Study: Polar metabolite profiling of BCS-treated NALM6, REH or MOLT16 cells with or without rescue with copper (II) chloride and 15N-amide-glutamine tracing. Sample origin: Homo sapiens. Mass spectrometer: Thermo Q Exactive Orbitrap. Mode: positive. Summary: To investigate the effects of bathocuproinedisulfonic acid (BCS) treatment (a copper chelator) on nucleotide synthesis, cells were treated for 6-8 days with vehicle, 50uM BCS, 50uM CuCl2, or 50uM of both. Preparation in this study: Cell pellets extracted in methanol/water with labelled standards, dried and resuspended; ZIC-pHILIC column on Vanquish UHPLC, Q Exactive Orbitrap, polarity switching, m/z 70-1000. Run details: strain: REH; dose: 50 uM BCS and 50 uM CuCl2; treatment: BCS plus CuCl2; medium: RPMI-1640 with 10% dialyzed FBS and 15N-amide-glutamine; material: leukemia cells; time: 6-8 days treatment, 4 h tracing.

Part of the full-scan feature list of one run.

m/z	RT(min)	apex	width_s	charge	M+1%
266.022	5.93	1.5e5	15	-	-
109.076	5.93	1.5e5	38	-	-
180.125	5.93	1.4e5	23	-	-
100.087	5.93	1.4e5	29	-	-
172.072	5.93	1.4e5	29	-	-
207.124	5.93	1.4e5	13	-	-
289.072	5.93	1.3e5	22	-	-
189.114	5.93	1.3e5	9	-	-
194.093	5.93	1.3e5	17	-	-
188.093	5.93	1.3e5	35	-	-
136.051	5.93	1.3e5	15	-	-
245.113	5.93	1.2e5	20	-	-
116.082	5.93	1.2e5	35	-	-
180.077	5.93	1.2e5	22	-	-
135.055	5.93	1.2e5	60	-	-
326.090	5.93	1.1e5	30	-	-
169.145	5.93	1.1e5	35	-	-
198.088	5.93	1.0e5	13	-	-
133.061	5.93	1.0e5	19	-	-
108.056	5.93	9.3e4	10	-	-
145.061	5.93	8.9e4	17	-	-
130.087	5.93	7.6e4	13	-	-
87.055	5.96	2.8e5	22	-	-
734.566	5.96	1.3e5	28	-	-
146.093	5.96	1.1e5	16	-	-
268.074	5.96	9.8e4	25	-	-
361.123	5.96	8.4e4	36	-	-
502.244	5.96	7.5e4	10	-	-
246.068	5.96	6.9e4	17	-	-
201.051	5.96	6.8e4	35	-	-
124.082	5.98	6.8e5	15	-	-
124.083	5.98	6.2e5	10	-	-
99.075	5.98	5.5e5	17	-	-
450.932	5.98	3.0e5	42	-	-
124.123	5.98	2.7e5	29	-	-
253.081	5.98	1.9e5	23	-	-
76.039	5.98	1.9e5	10	-	-
173.056	5.98	1.8e5	33	-	-
140.118	5.98	1.5e5	47	-	-
149.095	5.98	1.1e5	12	-	-
96.056	5.98	1.1e5	17	-	-
171.124	5.98	1.0e5	25	-	-
219.057	5.98	9.5e4	58	-	-
227.103	5.98	7.0e4	19	-	-
82.053	6.01	1.7e5	30	-	-
459.069	6.01	1.2e5	31	-	-
309.226	6.01	1.0e5	54	-	-
789.614	6.01	9.8e4	19	-	-
312.114	6.01	8.6e4	15	-	-
270.102	6.03	1.3e5	68	-	-
107.060	6.03	8.1e4	35	-	-
433.330	6.05	1.1e5	85	-	-
679.004	6.05	8.8e4	16	-	-
299.122	6.08	1.1e5	22	-	-
242.066	6.08	8.6e4	26	-	-
284.041	6.08	8.5e4	42	-	-
270.090	6.10	4.2e5	29	-	-
254.095	6.10	2.3e5	31	-	-
196.043	6.10	1.9e5	13	-	-
761.581	6.10	1.8e5	39	-	-
663.452	6.10	1.3e5	47	-	-
113.107	6.10	1.2e5	35	-	-
680.474	6.10	1.2e5	45	-	-
277.102	6.10	1.1e5	23	-	-
152.017	6.10	9.4e4	57	-	-
198.186	6.10	8.9e4	64	-	-
219.135	6.10	8.3e4	33	-	-
154.134	6.10	7.8e4	17	-	-
720.586	6.10	7.6e4	29	-	-
131.082	6.13	6.8e5	55	-	-
196.061	6.13	4.3e5	20	-	-
477.950	6.13	1.0e5	17	-	-
229.199	6.13	8.9e4	36	-	-
167.045	6.13	8.9e4	63	-	-
304.050	6.13	8.6e4	50	-	-
165.066	6.13	7.4e4	34	-	-
118.065	6.15	1.2e5	25	-	-
146.060	6.15	9.6e4	16	-	-
691.991	6.15	9.0e4	50	-	-
787.598	6.15	8.0e4	33	-	-
144.081	6.15	7.0e4	13	-	-
556.031	6.18	2.0e5	26	-	-
413.021	6.18	9.2e4	32	-	-
160.061	6.20	6.6e5	36	-	-
193.054	6.20	7.7e4	19	-	-
109.063	6.22	5.8e5	25	-	-
113.023	6.22	4.9e5	29	-	-
204.106	6.22	3.0e5	33	-	-
104.053	6.22	3.0e5	20	-	-
216.086	6.22	2.9e5	29	-	-
138.076	6.22	2.8e5	39	-	-
157.072	6.22	1.3e5	32	-	-
155.075	6.22	1.0e5	15	-	-
169.015	6.22	1.0e5	47	-	-
202.083	6.22	8.7e4	17	-	-
486.027	6.22	7.2e4	10	-	-
155.069	6.25	5.9e5	23	-	-
137.045	6.25	2.0e5	22	-	-
72.068	6.27	8.5e4	10	-	-
164.101	6.27	6.7e4	6	-	-
